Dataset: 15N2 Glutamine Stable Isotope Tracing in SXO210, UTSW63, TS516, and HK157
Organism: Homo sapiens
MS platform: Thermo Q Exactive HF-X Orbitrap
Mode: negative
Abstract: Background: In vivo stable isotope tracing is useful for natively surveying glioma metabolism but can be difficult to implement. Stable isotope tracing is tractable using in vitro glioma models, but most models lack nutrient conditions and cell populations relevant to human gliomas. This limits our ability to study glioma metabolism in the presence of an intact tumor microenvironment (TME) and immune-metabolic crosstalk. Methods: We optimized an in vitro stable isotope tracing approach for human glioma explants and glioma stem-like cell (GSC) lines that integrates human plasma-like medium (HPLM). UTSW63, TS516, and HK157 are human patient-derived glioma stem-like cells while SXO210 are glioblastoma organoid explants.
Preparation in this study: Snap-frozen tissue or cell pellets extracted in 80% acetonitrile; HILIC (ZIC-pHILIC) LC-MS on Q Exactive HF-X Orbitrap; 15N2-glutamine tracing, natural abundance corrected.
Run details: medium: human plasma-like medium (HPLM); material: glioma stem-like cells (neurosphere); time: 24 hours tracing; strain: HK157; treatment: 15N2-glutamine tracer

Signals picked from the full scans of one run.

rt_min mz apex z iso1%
7.67 259.921 6.6e5 1 13
7.67 254.939 5.4e5 - -
7.67 260.918 3.7e5 - -
7.67 199.954 3.5e5 - -
7.67 251.945 3.1e5 - -
7.67 145.062 2.6e5 - -
7.67 146.867 2.5e5 - -
7.67 132.886 2.4e5 - -
7.67 356.915 2.4e5 - -
7.67 301.932 2.4e5 - -
7.67 87.973 2.2e5 - -
7.67 253.942 2.0e5 - -
7.67 286.880 1.9e5 - -
7.67 200.951 1.8e5 - -
7.67 288.877 1.6e5 - -
7.67 333.916 1.6e5 - -
7.67 355.919 1.6e5 - -
7.67 278.938 1.5e5 - -
7.67 315.042 1.3e5 - -
7.67 241.965 1.2e5 - -
7.67 165.837 1.0e5 - -
7.67 327.037 8.9e4 - -
7.67 446.971 8.0e4 - -
7.67 148.864 6.6e4 - -
7.67 169.002 5.6e4 - -
7.69 329.923 6.2e5 - -
7.69 112.999 3.0e5 - -
7.69 140.976 2.8e5 - -
7.69 144.870 2.6e5 - -
7.69 96.988 2.3e5 - -
7.69 74.940 2.3e5 - -
7.69 169.031 2.0e5 - -
7.69 168.949 1.9e5 - -
7.69 131.035 1.8e5 - -
7.69 277.931 1.3e5 - -
7.69 384.834 1.2e5 - -
7.69 89.970 1.2e5 - -
7.69 318.888 1.1e5 - -
7.69 433.897 1.0e5 - -
7.69 144.970 9.9e4 - -
7.69 145.050 9.2e4 - -
7.69 356.983 8.7e4 - -
7.69 112.897 8.5e4 - -
7.71 276.932 7.3e5 - -
7.71 117.019 5.1e5 - -
7.71 102.020 3.6e5 - -
7.71 288.120 2.9e5 - -
7.71 142.973 2.7e5 - -
7.71 275.936 2.4e5 - -
7.71 434.893 2.0e5 1 47
7.71 195.976 1.7e5 - -
7.71 242.961 1.4e5 - -
7.71 384.986 1.1e5 - -
7.71 193.979 1.1e5 - -
7.71 197.973 1.1e5 - -
7.71 125.946 1.1e5 - -
7.71 129.032 1.0e5 - -
7.71 362.895 1.0e5 - -
7.71 277.942 7.9e4 - -
7.71 127.943 5.0e4 - -
7.71 301.983 4.5e4 - -
7.73 380.906 5.9e5 1 32
7.73 302.928 3.7e5 1 22
7.73 112.896 2.6e5 - -
7.73 379.909 2.5e5 - -
7.73 484.880 1.4e5 - -
7.73 441.872 9.9e4 - -
7.73 405.906 6.8e4 - -
7.73 144.030 6.2e4 - -
7.73 96.244 4.9e4 - -
7.75 346.891 6.5e5 1 18
7.75 75.009 3.1e5 - -
7.75 246.057 1.8e5 - -
7.75 137.941 1.6e5 - -
7.75 439.876 1.1e5 - -
7.75 196.065 9.8e4 - -
7.75 358.913 9.3e4 - -
7.75 162.982 5.9e4 - -
7.77 336.899 8.3e5 - -
7.77 209.934 7.8e5 1 13
7.77 286.912 7.2e5 - -
7.77 145.029 7.0e5 - -
7.77 232.925 6.8e5 - -
7.77 331.072 6.0e5 - -
7.77 311.912 4.8e5 - -
7.77 125.007 4.2e5 - -
7.77 234.931 3.7e5 - -
7.77 406.903 3.4e5 - -
7.77 288.909 2.9e5 - -
7.77 92.929 2.7e5 - -
7.77 396.866 2.6e5 - -
7.77 224.842 2.5e5 - -
7.77 196.074 2.4e5 - -
7.77 335.902 2.3e5 - -
7.77 128.010 2.2e5 - -
7.77 142.051 1.7e5 - -
7.77 407.902 1.6e5 - -
7.77 92.911 1.4e5 - -
7.77 212.928 1.3e5 - -
7.77 163.840 1.3e5 - -
7.77 129.032 1.2e5 - -
7.77 111.947 1.0e5 - -
7.77 231.017 6.9e4 - -
7.77 167.835 4.7e4 - -
7.79 174.964 7.8e5 - -
7.79 183.036 7.2e5 - -
7.79 197.940 7.2e5 - -
7.79 291.084 6.0e5 - -
7.79 110.036 5.5e5 - -
7.79 135.945 4.8e5 - -
7.79 306.077 3.6e5 - -
7.79 215.027 3.2e5 - -
7.79 224.844 2.9e5 - -
7.79 107.025 2.8e5 - -
7.79 170.833 2.7e5 - -
7.79 145.071 2.5e5 - -
7.79 125.004 2.4e5 - -
7.79 168.043 2.2e5 - -
7.79 199.937 2.2e5 - -
7.79 116.035 2.2e5 - -
7.79 321.966 2.2e5 - -
7.79 351.977 2.1e5 - -
7.79 159.984 2.0e5 - -
7.79 168.985 1.8e5 - -
7.79 239.925 1.6e5 - -
7.79 391.147 1.5e5 - -
7.79 373.813 1.4e5 - -
7.79 150.890 1.4e5 - -
7.79 81.953 1.3e5 - -
7.79 300.891 9.9e4 - -
7.79 172.830 9.6e4 - -
7.79 230.032 9.6e4 - -
7.79 478.825 8.4e4 - -
7.79 233.935 8.1e4 - -
7.79 241.922 7.9e4 - -
7.79 176.056 6.4e4 - -
7.79 236.105 6.3e4 - -
7.79 77.585 5.8e4 - -
7.79 77.630 5.5e4 - -
7.80 323.038 5.4e5 - -
7.80 379.136 4.5e5 - -
7.80 405.093 3.5e5 - -
7.80 285.990 3.2e5 - -
7.80 367.106 3.1e5 - -
7.80 101.072 2.9e5 - -
7.80 173.082 2.9e5 - -
7.80 134.895 2.4e5 - -
7.80 145.053 2.3e5 - -
7.80 318.051 2.2e5 - -
7.80 293.176 2.1e5 - -
7.80 173.057 1.8e5 - -
7.80 328.963 1.7e5 - -
7.80 313.857 1.6e5 - -
7.80 157.087 1.5e5 - -
7.80 366.109 1.3e5 - -
7.80 341.109 1.2e5 - -
7.80 389.788 1.1e5 - -
7.80 309.171 1.1e5 - -
7.80 84.045 8.7e4 - -
7.80 299.881 8.7e4 - -
7.80 378.098 7.9e4 - -
7.80 143.010 7.4e4 - -
7.80 297.884 7.2e4 - -
7.80 251.032 7.1e4 - -
7.80 245.114 6.7e4 - -
7.80 346.934 6.7e4 - -
7.80 184.984 6.2e4 - -
7.80 141.020 6.1e4 - -
7.80 219.034 5.7e4 - -
7.82 292.059 5.0e5 - -
7.82 132.954 5.0e5 - -
7.82 299.966 1.9e5 - -
7.82 100.004 1.9e5 - -
7.82 308.033 1.5e5 - -
7.82 327.181 1.4e5 - -
7.82 576.031 1.2e5 - -
7.82 698.079 1.1e5 - -
7.82 92.930 1.1e5 - -
7.82 230.045 9.1e4 - -
7.82 157.051 8.0e4 - -
7.82 88.006 7.9e4 - -
7.82 110.025 6.3e4 - -
7.82 137.024 5.7e4 - -
7.82 131.957 4.8e4 - -
7.84 146.059 6.8e5 - -
7.84 195.051 5.8e5 - -
7.84 125.036 2.6e5 - -
7.84 325.125 2.2e5 - -
7.84 170.997 8.4e4 - -
7.84 202.037 8.4e4 - -
7.84 137.019 8.3e4 - -
7.84 156.005 7.9e4 - -
7.84 211.002 7.2e4 - -
7.84 227.202 6.3e4 - -
7.84 302.747 5.9e4 - -
7.84 736.036 5.9e4 - -
7.84 239.077 4.7e4 - -
7.86 128.055 2.1e5 - -
7.86 260.979 2.0e5 - -
7.86 295.043 1.9e5 - -
